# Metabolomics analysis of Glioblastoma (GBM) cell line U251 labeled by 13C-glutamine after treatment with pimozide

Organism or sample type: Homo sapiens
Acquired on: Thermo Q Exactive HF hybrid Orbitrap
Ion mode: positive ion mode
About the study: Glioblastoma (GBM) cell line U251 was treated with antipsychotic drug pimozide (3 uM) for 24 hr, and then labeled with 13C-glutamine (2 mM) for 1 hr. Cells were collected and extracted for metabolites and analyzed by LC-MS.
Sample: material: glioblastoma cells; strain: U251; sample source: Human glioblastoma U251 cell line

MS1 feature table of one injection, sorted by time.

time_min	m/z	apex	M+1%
6.64	61.048	1.5e5	-
6.64	509.198	1.4e5	-
6.64	297.130	1.3e5	-
6.64	171.076	3.2e5	-
6.64	285.130	2.9e5	-
6.65	155.974	7.0e5	-
6.65	313.161	1.4e5	-
6.65	116.081	5.6e5	-
6.65	155.072	1.5e5	-
6.65	197.079	2.0e5	-
6.65	211.094	1.4e5	-
6.66	129.065	2.4e5	-
6.66	267.120	1.8e5	-
6.66	130.086	1.5e5	-
6.66	311.147	1.4e5	-
6.66	493.201	1.5e5	-
6.67	173.078	1.3e5	-
6.67	271.094	2.2e5	-
6.67	104.070	2.5e5	-
6.68	155.010	6.4e5	-
6.68	122.027	1.7e5	-
6.68	214.987	1.4e5	-
6.68	98.984	2.2e5	-
6.69	172.037	1.3e5	-
6.69	117.066	6.6e5	6
6.72	173.984	2.8e5	-
6.72	227.068	2.6e5	-
6.73	175.107	1.4e5	-
6.74	213.052	4.2e5	-
6.74	334.213	1.3e5	-
6.75	244.092	6.0e5	12
6.75	112.050	5.4e5	-
6.75	90.055	1.6e5	-
6.75	253.083	1.5e5	-
6.75	163.042	2.8e5	-
6.75	189.052	2.0e5	-
6.75	266.074	1.7e5	-
6.76	225.052	3.9e5	-
6.76	171.076	5.3e5	-
6.76	239.067	2.0e5	-
6.76	269.078	3.3e5	-
6.76	156.042	2.9e5	-
6.76	255.097	2.3e5	-
6.76	346.134	2.0e5	-
6.76	351.098	1.3e5	-
6.77	61.028	9.5e5	-
6.77	198.097	2.1e5	-
6.77	203.052	2.1e5	-
6.77	266.055	9.2e5	10
6.77	299.088	8.8e5	-
6.77	361.125	8.2e5	17
6.77	357.130	6.3e5	-
6.77	343.114	5.3e5	-
6.77	327.120	5.1e5	-
6.77	401.156	5.1e5	20
6.77	219.026	4.5e5	-
6.77	373.124	4.5e5	-
6.77	419.167	4.1e5	-
6.77	285.109	3.5e5	-
6.77	313.105	3.2e5	20
6.77	258.662	3.1e5	35
6.77	359.147	3.0e5	-
6.77	431.167	2.8e5	22
6.77	355.114	2.5e5	-
6.77	475.193	2.3e5	-
6.77	385.160	2.3e5	-
6.77	417.151	2.2e5	25
6.77	339.120	2.2e5	-
6.77	459.197	2.1e5	-
6.77	385.127	2.1e5	17
6.77	415.171	1.9e5	24
6.77	352.223	1.8e5	-
6.77	383.146	1.7e5	-
6.77	303.120	1.6e5	-
6.77	387.140	1.6e5	-
6.77	429.151	1.5e5	-
6.77	447.161	1.5e5	-
6.77	369.129	1.4e5	-
6.77	457.182	1.4e5	-
6.77	399.140	1.3e5	-
6.77	397.161	1.3e5	-
6.77	487.192	1.3e5	-
6.77	433.183	1.3e5	-
6.77	301.104	6.4e5	13
6.77	283.093	5.4e5	-
6.77	229.102	4.0e5	-
6.77	375.141	2.9e5	-
6.77	281.078	1.7e5	-
6.77	403.173	1.7e5	-
6.77	493.203	1.4e5	-
6.78	325.104	1.6e5	-
6.78	413.156	2.1e5	24
6.78	156.102	1.9e5	-
6.78	311.089	2.7e5	-
6.78	341.135	2.2e5	-
6.78	210.089	1.7e5	-
6.78	336.229	1.4e5	-
6.79	123.055	1.1e6	7
6.79	329.135	2.6e5	-
6.79	330.139	1.8e5	-
6.79	144.982	2.8e5	-
6.79	351.069	1.7e5	-
6.79	146.980	1.5e5	-
6.80	120.102	3.1e5	-
6.80	106.086	1.8e5	-
6.80	98.975	1.4e5	-
6.81	114.066	6.3e5	-
6.81	197.000	2.6e5	-
6.81	233.077	1.5e5	-
6.81	247.140	1.9e5	-
6.82	101.059	3.1e5	-
6.82	100.075	2.2e5	-
6.82	210.940	1.5e5	-
6.83	250.080	2.4e5	-
6.84	178.992	4.8e5	-
6.84	96.922	2.7e5	-
6.84	176.029	1.7e5	-
6.84	240.126	1.3e5	-
6.84	180.105	6.2e5	-
6.84	194.966	3.8e5	-
6.84	216.948	2.8e5	-
6.84	246.912	1.7e5	-
6.84	126.022	1.5e5	-
6.84	105.763	1.4e5	-
6.84	133.059	5.2e5	-
6.84	190.130	2.2e5	-
6.84	198.173	1.5e5	-
6.84	66.152	1.3e5	-
6.84	164.091	1.3e5	-
6.84	113.029	1.3e5	-
6.84	112.895	4.5e5	-
6.84	207.988	4.1e5	-
6.84	181.033	2.8e5	-
6.84	170.159	2.1e5	-
6.84	114.893	1.8e5	-
6.84	232.922	1.5e5	-
6.84	206.886	1.1e6	-
6.84	156.076	9.1e5	-
6.84	384.907	8.8e5	-
6.84	276.871	6.5e5	-
6.84	179.035	6.0e5	-
6.84	342.859	5.9e5	-
6.84	454.852	5.4e5	-
6.84	234.916	5.1e5	-
6.84	386.864	5.0e5	-
6.84	304.862	5.0e5	-
6.84	522.839	4.9e5	-
6.84	440.836	4.9e5	-
6.84	372.888	4.9e5	-
6.84	372.849	4.7e5	-
6.84	536.855	4.5e5	-
6.84	466.909	4.4e5	-
6.84	290.846	4.3e5	-
6.84	440.876	3.9e5	-
6.84	508.824	3.8e5	-
6.84	222.899	3.8e5	-
6.84	358.873	3.7e5	-
6.84	604.839	3.6e5	-
6.84	410.848	3.5e5	-
6.84	642.837	3.1e5	-
6.84	426.861	3.0e5	-
6.84	468.869	2.9e5	-
6.84	454.892	2.7e5	-
6.84	522.881	2.7e5	-
6.84	590.824	2.6e5	-
6.84	208.883	2.2e5	-
6.84	684.884	2.1e5	-
6.84	316.919	2.1e5	-
6.84	386.906	1.8e5	-
6.85	520.881	1.2e6	-
6.85	452.894	1.1e6	-
6.85	476.876	1.1e6	-
6.85	450.936	1.0e6	-
6.85	300.945	9.3e5	-
6.85	558.878	9.3e5	-
6.85	586.910	8.9e5	-
6.85	290.886	8.3e5	-
6.85	588.867	7.3e5	-
6.85	108.948	7.3e5	-
6.85	220.941	6.8e5	-
6.85	492.850	6.6e5	-
6.85	534.897	6.5e5	-
6.85	192.909	6.3e5	-
6.85	394.873	6.2e5	-
6.85	574.851	5.9e5	-
6.85	602.883	5.7e5	-
6.85	382.949	5.1e5	-
6.85	656.853	4.9e5	-
6.85	600.925	4.5e5	-
6.85	670.870	3.6e5	-
6.85	304.902	3.3e5	-
6.85	508.864	3.1e5	-
6.85	724.840	3.0e5	-
6.85	247.165	2.6e5	-
6.85	328.884	2.6e5	-
6.85	462.860	2.4e5	-
6.85	65.243	2.1e5	-
6.85	574.895	2.0e5	-
6.85	464.951	1.9e5	-
6.85	478.873	1.4e5	-
6.85	66.403	1.4e5	-
6.85	312.300	9.3e5	17
6.85	366.974	9.2e5	-
6.85	127.123	8.6e5	-
6.85	654.895	7.3e5	-
6.85	640.878	6.6e5	-
6.85	722.882	4.1e5	-
6.85	544.864	4.0e5	-
6.85	626.863	3.9e5	-
6.85	532.939	3.6e5	-
6.85	410.887	3.4e5	-
6.85	668.912	3.3e5	-
6.85	176.936	3.2e5	-
6.85	708.867	3.1e5	-
6.85	446.886	2.8e5	-
6.85	736.899	2.7e5	-
6.85	394.914	2.6e5	-
6.85	520.922	2.2e5	-
6.85	63.414	1.4e5	-
6.85	460.902	1.2e6	-
6.85	542.907	1.2e6	-
6.85	638.922	8.5e5	-
6.85	624.906	8.4e5	-
6.85	516.965	7.8e5	-
6.85	378.899	6.7e5	-
6.85	706.909	5.7e5	-
6.85	528.890	4.5e5	-
6.85	692.890	3.9e5	-
6.85	448.977	3.1e5	-
6.85	790.869	2.6e5	-
6.85	84.081	2.4e5	-
6.85	666.954	2.3e5	-
6.85	63.150	2.1e5	-
6.85	596.874	2.0e5	-
6.85	622.948	1.0e6	-
6.85	500.991	9.6e5	-
6.85	294.938	9.1e5	-
6.85	608.935	8.7e5	-
6.85	568.977	8.1e5	-
6.85	584.952	6.5e5	-
6.85	652.938	6.4e5	-
6.85	610.890	6.1e5	-
6.85	362.926	5.2e5	-
6.85	594.918	4.5e5	-
6.85	720.922	4.2e5	-
6.85	512.915	4.0e5	-
6.85	704.949	3.0e5	-
6.85	582.993	2.9e5	-
6.85	678.876	2.5e5	-
6.85	430.913	2.2e5	-
6.85	758.917	1.3e5	-
6.86	636.964	6.2e5	-
6.86	690.933	4.9e5	-
6.86	433.003	4.9e5	-
6.86	676.916	3.4e5	-
6.86	80.948	2.5e5	-
6.86	135.003	1.8e5	-
6.86	61.053	2.3e5	-
6.86	200.974	2.2e5	-
6.86	159.967	1.7e5	-
6.86	202.191	1.6e5	-
6.86	191.125	8.7e5	-
6.87	130.142	1.9e5	-
6.87	260.001	2.5e5	-
6.87	401.155	2.0e5	-
6.87	357.130	2.0e5	-
6.87	327.988	1.4e5	-
6.87	375.140	1.3e5	-
6.88	112.112	8.1e5	6
6.88	263.146	4.7e5	-
6.88	345.130	4.3e5	-
6.88	361.125	2.9e5	-
6.88	72.081	2.2e5	-
6.88	301.104	1.8e5	-
6.88	373.124	1.7e5	-
6.88	417.151	1.3e5	-
6.88	152.022	5.5e5	-
6.88	114.066	5.2e5	-
6.88	266.055	4.3e5	-
6.88	307.110	3.3e5	-
6.88	299.088	2.6e5	-
6.88	283.093	1.9e5	-
6.88	327.119	1.9e5	-
6.88	155.055	1.6e5	-
6.88	329.091	1.6e5	-
6.88	274.017	1.5e5	-
6.88	194.012	1.3e5	-
6.88	144.982	1.3e5	-
6.88	258.043	4.1e5	-
6.88	285.128	3.0e5	-
6.88	312.015	2.8e5	-
6.88	343.114	2.0e5	-
6.88	342.004	1.4e5	-
6.88	340.045	1.3e5	-
6.88	250.081	9.3e5	-
6.88	244.027	6.5e5	-
6.88	326.030	3.7e5	-
6.88	306.048	2.7e5	-
6.88	169.085	1.5e5	-
6.89	147.162	1.9e5	-
6.89	177.044	2.0e5	-
6.90	350.011	1.4e5	-
6.90	287.070	4.1e5	-
6.90	231.995	1.6e5	-
6.90	285.967	5.5e5	-
6.90	185.960	5.0e5	-
6.90	333.991	2.0e5	-
6.90	299.982	6.9e5	-
6.90	251.988	5.9e5	-
6.90	387.963	2.7e5	-
6.90	395.038	2.4e5	-
6.90	318.068	2.3e5	-
6.90	401.978	2.0e5	-
6.90	332.083	1.7e5	-
6.90	463.026	1.7e5	-
6.90	367.969	1.6e5	-
6.90	329.009	1.4e5	-
6.90	335.949	1.4e5	-
6.90	217.980	1.3e5	-
6.91	202.006	7.0e5	-
6.91	313.035	6.8e5	9
6.91	327.051	5.7e5	-
6.91	319.975	5.5e5	-
6.91	245.048	4.4e5	-
6.91	237.973	4.0e5	-
6.91	305.960	3.8e5	-
6.91	281.015	2.3e5	-
6.91	409.053	1.7e5	-
6.91	477.041	1.4e5	-
6.91	381.023	1.4e5	-
6.91	216.021	1.1e6	-
6.91	349.002	1.5e5	-
6.91	530.018	1.7e5	-
6.92	351.996	7.8e5	-
6.92	425.048	1.8e5	-
6.92	469.965	1.3e5	-
6.92	247.990	1.3e5	-
6.92	433.999	6.9e5	-
6.92	135.022	5.9e5	-
6.92	527.096	1.5e5	-
6.92	180.003	1.1e6	-
6.92	102.055	8.1e5	-
6.92	366.011	7.5e5	-
6.92	419.987	5.0e5	-
6.92	343.045	4.7e5	-
6.92	448.014	4.5e5	14
6.92	459.108	4.4e5	-
6.92	275.059	3.9e5	-
6.92	516.002	3.7e5	-
6.92	357.061	3.2e5	-
6.92	329.993	3.0e5	-
6.92	473.124	2.4e5	-
6.92	373.056	1.6e5	-
6.92	299.028	1.4e5	-
6.92	501.988	4.5e5	-
6.92	380.027	2.8e5	-
6.92	583.989	2.2e5	-
6.92	367.991	2.0e5	-
6.92	427.087	1.6e5	-
6.92	247.035	1.4e5	-
6.92	387.071	1.4e5	-
6.92	262.006	1.3e5	-
6.92	74.060	7.3e5	-
6.92	464.009	4.1e5	-
6.92	478.025	2.8e5	-
6.92	546.013	2.4e5	-
6.92	569.974	2.3e5	-
6.92	433.142	2.3e5	-
6.92	315.977	2.2e5	-
6.92	651.975	1.5e5	-
6.93	328.034	9.0e5	-
6.93	396.022	6.5e5	-
6.93	531.996	2.5e5	-
6.93	489.118	2.3e5	-
6.93	142.047	2.1e5	-
6.93	541.111	1.6e5	-
6.93	232.016	9.1e5	-
6.93	364.052	8.8e5	-
6.93	421.131	8.6e5	18
6.93	382.007	6.6e5	-
6.93	449.994	2.8e5	-
6.93	410.038	1.8e5	-
6.93	305.069	1.8e5	-
6.93	364.098	1.9e5	-
6.94	517.981	1.3e5	-
6.94	580.071	1.9e5	-
6.94	444.097	6.6e5	-
6.94	67.189	1.4e5	-
6.94	498.069	8.1e5	9
6.94	221.018	5.7e5	-
6.94	512.085	5.6e5	-
6.94	298.063	5.4e5	-
6.94	378.068	5.2e5	-
6.94	302.073	3.7e5	-
6.94	537.194	3.1e5	-
6.95	67.191	2.7e5	-
6.95	566.055	2.0e5	-
6.95	64.855	1.3e5	-
6.95	363.097	8.3e5	-
6.95	484.053	4.0e5	-
